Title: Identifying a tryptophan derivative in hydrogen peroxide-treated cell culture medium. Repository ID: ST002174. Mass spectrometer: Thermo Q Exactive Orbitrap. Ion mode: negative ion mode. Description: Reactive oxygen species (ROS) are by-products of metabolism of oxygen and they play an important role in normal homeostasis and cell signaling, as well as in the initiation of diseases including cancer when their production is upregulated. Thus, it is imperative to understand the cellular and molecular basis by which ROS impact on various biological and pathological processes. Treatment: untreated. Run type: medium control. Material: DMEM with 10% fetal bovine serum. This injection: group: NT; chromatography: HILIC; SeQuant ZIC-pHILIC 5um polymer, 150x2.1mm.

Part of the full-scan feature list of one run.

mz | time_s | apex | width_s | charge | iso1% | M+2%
328.4843 | 630 | 4.4e4 | 9 | - | - | -
107.0368 | 630 | 3.4e4 | 22 | - | - | -
411.9837 | 630 | 2.9e4 | 17 | - | - | -
96.9592 | 630 | 2.6e4 | 21 | - | - | -
146.9660 | 630 | 2.3e4 | 15 | - | - | -
246.9821 | 632 | 1.6e5 | 9 | - | - | -
243.0274 | 632 | 1.4e5 | 14 | - | - | -
68.9946 | 632 | 1.3e5 | 19 | - | - | -
199.9695 | 632 | 1.0e5 | 14 | - | - | -
299.9855 | 632 | 9.4e4 | 11 | - | - | -
283.0299 | 632 | 8.1e4 | 21 | - | - | -
127.9423 | 632 | 7.2e4 | 14 | - | - | -
195.0005 | 632 | 7.0e4 | 11 | - | - | -
305.9768 | 632 | 6.4e4 | 11 | - | - | -
329.4830 | 632 | 5.4e4 | 15 | - | - | -
91.9656 | 632 | 5.3e4 | 15 | - | - | -
330.4816 | 632 | 4.8e4 | 14 | - | - | -
117.0195 | 632 | 4.5e4 | 13 | - | - | -
318.0766 | 632 | 4.2e4 | 13 | - | - | -
176.9516 | 632 | 3.7e4 | 13 | - | - | -
466.9839 | 632 | 3.6e4 | 17 | - | - | -
89.0079 | 632 | 3.3e4 | 53 | - | - | -
72.9306 | 632 | 3.2e4 | 14 | - | - | -
126.9970 | 632 | 3.0e4 | 16 | - | - | -
327.4858 | 632 | 2.6e4 | 9 | - | - | -
105.0182 | 632 | 2.3e4 | 21 | - | - | -
301.9826 | 634 | 1.9e5 | 11 | - | - | -
125.9453 | 634 | 1.7e5 | 17 | - | - | -
303.9796 | 634 | 1.7e5 | 11 | - | - | -
250.9762 | 634 | 1.7e5 | 11 | - | - | -
319.0065 | 634 | 1.6e5 | 11 | - | - | -
98.9834 | 634 | 1.2e5 | 14 | - | - | -
108.9187 | 634 | 1.2e5 | 16 | - | - | -
106.9216 | 634 | 9.7e4 | 16 | - | - | -
462.9902 | 634 | 9.0e4 | 14 | - | - | -
464.9869 | 634 | 8.2e4 | 13 | - | - | -
354.9859 | 634 | 7.2e4 | 9 | - | - | -
356.9832 | 634 | 6.7e4 | 9 | - | - | -
460.9931 | 634 | 6.4e4 | 14 | - | - | -
291.9800 | 634 | 5.3e4 | 9 | - | - | -
252.9733 | 634 | 5.2e4 | 11 | - | - | -
97.0207 | 634 | 5.0e4 | 11 | - | - | -
407.9895 | 634 | 4.3e4 | 14 | - | - | -
110.9157 | 634 | 4.3e4 | 12 | - | - | -
110.9843 | 634 | 4.0e4 | 16 | - | - | -
268.9013 | 634 | 4.0e4 | 9 | - | - | -
95.9847 | 634 | 4.0e4 | 11 | - | - | -
331.4800 | 634 | 3.7e4 | 11 | - | - | -
515.9938 | 634 | 3.5e4 | 13 | - | - | -
358.9800 | 634 | 3.4e4 | 9 | - | - | -
242.0102 | 634 | 2.7e4 | 12 | - | - | -
80.9737 | 634 | 2.3e4 | 18 | - | - | -
97.0031 | 634 | 2.3e4 | 25 | - | - | -
357.9818 | 634 | 2.3e4 | 14 | - | - | -
195.1001 | 635 | 7.4e4 | 14 | - | - | -
128.8995 | 635 | 6.7e4 | 33 | - | - | -
156.0423 | 635 | 5.1e4 | 10 | - | - | -
409.9867 | 635 | 5.1e4 | 16 | - | - | -
321.0037 | 635 | 4.7e4 | 13 | - | - | -
96.9168 | 635 | 4.7e4 | 9 | - | - | -
144.0656 | 635 | 4.6e4 | 26 | - | - | -
318.0101 | 635 | 3.4e4 | 7 | - | - | -
282.0334 | 635 | 3.0e4 | 14 | - | - | -
177.0396 | 635 | 3.0e4 | 17 | - | - | -
241.0290 | 635 | 2.9e4 | 8 | - | - | -
72.9532 | 635 | 2.8e4 | 11 | - | - | -
628.5235 | 635 | 2.7e4 | 21 | - | - | -
282.0653 | 636 | 1.9e5 | 15 | 1 | 12 | -
116.0342 | 636 | 1.2e5 | 34 | - | - | -
352.0282 | 636 | 1.1e5 | 13 | - | - | -
98.9838 | 636 | 1.0e5 | 20 | - | - | -
102.0185 | 636 | 7.8e4 | 20 | - | - | -
195.0018 | 636 | 5.4e4 | 13 | - | - | -
275.0540 | 636 | 5.4e4 | 26 | - | - | -
319.0735 | 636 | 5.1e4 | 16 | - | - | -
122.0237 | 636 | 4.3e4 | 50 | - | - | -
294.1611 | 636 | 3.7e4 | 11 | - | - | -
214.0483 | 636 | 3.6e4 | 17 | - | - | -
118.4821 | 636 | 3.5e4 | 9 | - | - | -
181.0282 | 636 | 3.4e4 | 13 | - | - | -
80.8241 | 636 | 3.1e4 | 9 | - | - | -
106.0601 | 636 | 3.0e4 | 16 | - | - | -
166.0267 | 636 | 2.8e4 | 10 | - | - | -
106.0205 | 636 | 2.7e4 | 10 | - | - | -
214.8609 | 636 | 2.7e4 | 8 | - | - | -
126.0298 | 636 | 2.5e4 | 9 | - | - | -
190.0138 | 636 | 2.5e4 | 22 | - | - | -
316.1155 | 636 | 2.5e4 | 16 | - | - | -
140.0010 | 636 | 2.3e4 | 21 | - | - | -
168.0423 | 638 | 2.0e5 | 13 | - | - | -
87.0077 | 638 | 1.7e5 | 40 | - | - | -
350.0312 | 638 | 1.7e5 | 11 | - | - | -
145.0496 | 638 | 1.6e5 | 18 | - | - | -
130.0499 | 638 | 1.3e5 | 19 | - | - | -
103.9978 | 638 | 1.1e5 | 17 | - | - | -
98.9482 | 638 | 1.1e5 | 8 | - | - | -
291.9837 | 638 | 1.0e5 | 8 | - | - | -
159.0652 | 638 | 8.6e4 | 19 | - | - | -
217.0874 | 638 | 7.6e4 | 13 | - | - | -
173.8301 | 638 | 7.4e4 | 9 | - | - | -
